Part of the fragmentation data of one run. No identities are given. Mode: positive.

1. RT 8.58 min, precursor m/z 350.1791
strong (>30%): 83.0489 234.1121
medium (5-30%): 84.0511 86.0597 98.0599 119.0843 121.0673 145.0654 147.0798 164.1069 204.1382 206.1183 230.1180 232.1308 233.1303 235.1124 250.1432 252.1245 258.1111
weak (<5%): 81.0686 149.0947 163.1110

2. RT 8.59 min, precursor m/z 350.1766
strong (>30%): 83.0489 234.1115
medium (5-30%): 84.0522 86.0603 98.0604 119.0848 145.0635 147.0790 164.1063 204.1372 206.1174 230.1157 232.1315 233.1355 235.1141 250.1435 252.1232 258.1127
weak (<5%): 81.0691 121.0646 163.1091

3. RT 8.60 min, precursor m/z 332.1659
strong (>30%): 83.0482 133.0637 147.0814 151.0761
medium (5-30%): 59.0482 79.0536 81.0311 81.0693 84.0567 91.0533 95.0126 105.0677 107.0880 119.0869 123.0785 123.1095 131.0839 134.0653 135.1178 145.0658 148.0813 149.0942 152.0753 173.1743 221.1487 222.1541

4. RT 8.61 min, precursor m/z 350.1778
strong (>30%): 83.0489 234.1125
medium (5-30%): 81.0690 86.0594 98.0606 119.0853 147.0788 164.1048 204.1393 206.1174 230.1180 232.1316 235.1152 250.1414 252.1211 258.1136
weak (<5%): 121.0658 145.0662 149.1019 151.0775 216.0999

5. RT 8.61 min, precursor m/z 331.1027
strong (>30%): 83.0498 133.0633 151.0764
medium (5-30%): 59.0528 79.0587 81.0702 93.0687 95.0177 95.0480 105.0667 109.0633 119.0889 121.0990 123.0792 129.0729 135.1144 147.0834 148.0865 149.0944 152.0864 175.0764 213.1247 214.1350 221.1527 231.1367 239.0809
weak (<5%): 107.0454 121.0427 131.0859 134.0690 145.1249

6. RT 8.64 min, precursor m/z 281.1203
strong (>30%): 83.0492 123.0437
medium (5-30%): 84.0540 95.0592 105.0334 137.0594 159.1155 165.0524 183.0660
weak (<5%): 93.0696 95.0144 107.0879 161.1278

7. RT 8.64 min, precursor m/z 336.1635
strong (>30%): 83.0486
medium (5-30%): 84.0536 99.0747 121.1031 190.1172 192.0997 220.0904
weak (<5%): 146.0968 190.1655 234.1623 239.1178

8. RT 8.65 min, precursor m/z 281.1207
strong (>30%): 83.0487 105.0333 123.0434
medium (5-30%): 84.0529 95.0491 137.0611 165.0551 183.0680

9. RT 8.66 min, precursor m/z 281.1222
strong (>30%): 83.0485 105.0337
medium (5-30%): 95.0490 123.0440 137.0593 165.0535 183.0664
weak (<5%): 84.0519

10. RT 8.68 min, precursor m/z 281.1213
strong (>30%): 83.0487 105.0334
medium (5-30%): 84.0518 95.0489 123.0436 137.0590 165.0549 183.0655

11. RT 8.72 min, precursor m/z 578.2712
strong (>30%): 183.0647 281.1376
medium (5-30%): 83.0490 221.1152 263.1263 282.1442
weak (<5%): 163.0744

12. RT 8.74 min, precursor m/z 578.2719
strong (>30%): 183.0651 281.1390
medium (5-30%): 83.0479 163.0759 221.1162 263.1246 282.1411

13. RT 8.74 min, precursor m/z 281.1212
strong (>30%): 83.0486
medium (5-30%): 95.0491 105.0335 123.0443 137.0600 165.0537 183.0651
weak (<5%): 84.0517

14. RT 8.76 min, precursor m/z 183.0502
strong (>30%): 67.0541 95.0496
medium (5-30%): 65.0379 77.0377 79.0526 83.0151 91.0536 97.0310 105.0339 109.0646 119.0530 123.0457 125.0278
weak (<5%): 68.0557 96.0533 117.0705 124.0511

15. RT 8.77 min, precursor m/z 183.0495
strong (>30%): 67.0547 91.0542 95.0486
medium (5-30%): 65.0394 68.0582 68.9787 77.0374 79.0541 81.0690 97.0298 105.0330 109.0671 120.0480 123.0434 125.0215 139.0377 147.0430
weak (<5%): 110.0661 119.0604 137.0629

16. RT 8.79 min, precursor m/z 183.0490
strong (>30%): 67.0546 95.0502 123.0435
medium (5-30%): 65.0413 71.0476 77.0358 79.0524 81.0361 91.0527 93.0699 93.1278 96.0537 97.0253 101.0220 109.0662 124.0449 125.0263
weak (<5%): 68.0676 83.0136 83.0522 105.0462 105.0766 137.0647 165.0547

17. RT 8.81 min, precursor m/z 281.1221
strong (>30%): 83.0488 123.0439 183.0648
medium (5-30%): 84.0520 95.0488 165.0542

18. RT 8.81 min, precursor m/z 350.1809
strong (>30%): 83.0491 206.1182 234.1112 252.1227
medium (5-30%): 84.0527 86.0598 98.0588 119.0850 121.0634 124.0733 145.0621 148.0720 164.1047 192.0995 204.1337 207.1176 216.1031 232.1290 235.1147 250.1465 253.1217
weak (<5%): 81.0713 122.0893 147.0843 152.0696 230.1148

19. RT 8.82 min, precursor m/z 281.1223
strong (>30%): 83.0488 123.0438 183.0650
medium (5-30%): 84.0519 95.0492 165.0538

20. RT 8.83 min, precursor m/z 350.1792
strong (>30%): 83.0492 206.1176 234.1125 252.1234
medium (5-30%): 81.0677 86.0593 98.0610 119.0842 121.0649 147.0819 164.1066 192.0952 194.0792 204.1409 216.1013 232.1381 235.1171 250.1542 253.1237
weak (<5%): 207.1205 230.1151

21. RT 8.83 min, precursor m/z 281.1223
strong (>30%): 83.0489 123.0438 183.0652
medium (5-30%): 84.0520 95.0495 165.0547

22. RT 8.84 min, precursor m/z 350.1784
strong (>30%): 83.0491 206.1172 234.1123 252.1223
medium (5-30%): 86.0592 98.0596 119.0842 121.0672 147.0782 164.1103 192.1030 204.1374 232.1322 235.1133 253.1248
weak (<5%): 81.0699 207.1287 230.1167 253.1711

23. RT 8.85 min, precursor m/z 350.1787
strong (>30%): 83.0486 206.1168 234.1151 252.1225
medium (5-30%): 81.0628 84.0539 86.0589 98.0587 119.0852 121.0672 147.0777 150.0573 152.0938 164.1078 192.0992 194.0838 204.1427 210.1133 216.0999 232.1346 233.1398 235.1144 251.1322 253.1264
weak (<5%): 145.0685 165.1122 188.1065 204.0945 204.1902 207.1199 250.2077

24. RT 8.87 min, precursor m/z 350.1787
strong (>30%): 83.0488 164.1089 234.1127 252.1219
medium (5-30%): 81.0726 84.0555 86.0605 98.0609 119.0829 121.0630 122.0845 149.0567 152.0702 181.1207 186.0869 192.0990 204.1405 206.1169 207.1224 216.1005 232.1349 235.1216 236.1225 253.1268
weak (<5%): 259.1161

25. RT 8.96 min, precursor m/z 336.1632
strong (>30%): 83.0489 192.1019 238.1085
medium (5-30%): 150.0899 174.0858 190.1216 193.1021 193.1356 220.0972 239.1053 252.1276
weak (<5%): 134.0708 180.0643 196.1020 203.1792 236.1286

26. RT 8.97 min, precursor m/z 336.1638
strong (>30%): 83.0492 190.1230 192.1015 238.1057
medium (5-30%): 84.0534 150.0903 174.0900 193.1029 208.1315 216.0961 220.0984 236.1234 239.1153
weak (<5%): 164.1033 183.1303 188.1070 262.1086

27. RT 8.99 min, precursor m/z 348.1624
strong (>30%): 83.0502 204.1006 250.1052
medium (5-30%): 84.0519 86.0577 163.1272 164.1076 200.1228 202.1219 216.1104 222.1091 228.1028 231.1351 232.1063 248.1292 251.1130 274.1141

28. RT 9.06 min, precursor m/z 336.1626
strong (>30%): 83.0488 192.1038 238.1068
medium (5-30%): 84.0507 174.0909 188.1131 190.1230 191.1256 193.0993 216.0992 220.0971 236.1266 239.1095
weak (<5%): 81.0687 122.0600 163.1112 180.0699 202.0885 262.1120 272.1667

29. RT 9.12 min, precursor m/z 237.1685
strong (>30%): 107.0855 111.0797 123.1167 149.0954 159.1136 219.1747
medium (5-30%): 67.0530 69.0302 69.0686 81.0694 91.0527 93.0713 95.0861 97.0651 105.0662 109.0621 109.1012 119.0828 121.1016 123.0835 124.1222 131.0866 133.0989 135.0806 135.1176 145.0979 147.1118 150.0998 150.1754 161.1298 163.1135 173.1422 177.1605 189.1308 204.1527 220.1762

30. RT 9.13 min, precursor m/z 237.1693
strong (>30%): 81.0705 111.0785 121.1013 123.1179 149.0964 204.1484 219.1717
medium (5-30%): 69.0311 79.0545 83.0851 91.0540 93.0710 95.0852 97.0662 105.0673 107.0874 109.1010 117.0696 119.0894 121.0625 125.0950 131.0864 133.0993 135.0798 135.1155 137.0933 145.1012 150.1369 159.1184 161.1333 163.1126 177.1672 189.1315 201.1633 205.1569 220.1772

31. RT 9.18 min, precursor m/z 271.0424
strong (>30%): 91.0521 95.0850 121.1054 123.0921 153.0161 161.1335 201.1597
medium (5-30%): 131.0489 134.1142 145.0672

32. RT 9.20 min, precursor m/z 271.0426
strong (>30%): 95.0859 119.0806 145.1048 153.0191 159.1255 162.1336 201.1639 219.1830

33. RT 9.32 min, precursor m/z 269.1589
strong (>30%): 83.0492 101.0595 123.1166
medium (5-30%): 70.0374 81.0690 83.0835 95.0853 97.0635 97.0957 99.0445 99.0843 101.0982 105.0680 107.0854 129.0529 133.1014 139.0884 191.1339 251.2175
weak (<5%): 85.0654 121.1071 131.0903

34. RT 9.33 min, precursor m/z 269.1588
strong (>30%): 81.0690 83.0483 101.0597
medium (5-30%): 71.0483 83.0834 95.0848 99.0741 102.0607 105.0923 107.0873 121.0915 123.1162 129.0530 133.1007 147.1281 149.1334 151.0880 173.1317 191.1410 193.1330

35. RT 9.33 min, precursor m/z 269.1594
strong (>30%): 83.0483 101.0601 107.0845 123.1152
medium (5-30%): 69.0691 81.0696 83.0898 91.0562 95.0832 95.1107 102.0638 121.1006 124.1187 133.1034 147.1121 173.1284 191.1476 193.1147
weak (<5%): 82.0724

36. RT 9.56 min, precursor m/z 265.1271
strong (>30%): 83.0491 125.0587 167.0707
medium (5-30%): 79.0547 81.0679 91.0544 107.0472 117.0700 121.0640 149.0569 168.0720
weak (<5%): 119.0854 126.0637 147.0884 150.0861

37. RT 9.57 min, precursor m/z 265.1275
strong (>30%): 83.0484 125.0602 167.0693
medium (5-30%): 79.0553 84.0519 107.0477 121.0646 149.0582
weak (<5%): 81.0694 119.0865 126.0648 168.0748

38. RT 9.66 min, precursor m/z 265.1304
strong (>30%): 83.0494 125.0602 167.0708
medium (5-30%): 79.0554 81.0683 93.0706 95.0885 105.0714 107.0484 119.0861 121.0639 147.1182 149.0631 168.0713
weak (<5%): 84.0509

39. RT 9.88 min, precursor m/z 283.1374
strong (>30%): 85.0643 95.0484 105.0334 123.0438 183.0649
medium (5-30%): 67.0551 77.0415 79.0517 81.0694 83.0494 91.0526 93.0694 95.0863 106.0340 107.0866 109.0621 109.1043 117.0680 119.0860 121.0644 124.0458 125.0247 125.0548 133.1015 135.0818 137.0594 141.0543 145.0673 147.1157 151.1096 163.0750 165.0559 167.0671 184.0686 203.1816
weak (<5%): 166.0588

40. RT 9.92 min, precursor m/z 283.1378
strong (>30%): 85.0651 95.0492 105.0329 123.0440 165.0548 183.0657
medium (5-30%): 67.0536 77.0369 79.0543 91.0544 93.0702 105.0690 107.0858 109.0656 109.1004 117.0695 119.0853 124.0480 125.0230 135.0816 137.0602 141.0542 145.0649 147.1166 163.0749 184.0682 203.1788
weak (<5%): 57.0678 81.0699 95.0868 106.0355 109.0278 147.0434 151.1152

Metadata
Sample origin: Eremophila macgillivrayi
Instrument: micrOTOF-Q II
Preparation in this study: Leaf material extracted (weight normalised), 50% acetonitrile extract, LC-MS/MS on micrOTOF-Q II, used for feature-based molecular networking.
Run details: setting: eremean; material: leaf extract; phylogenetic clade: h
Project: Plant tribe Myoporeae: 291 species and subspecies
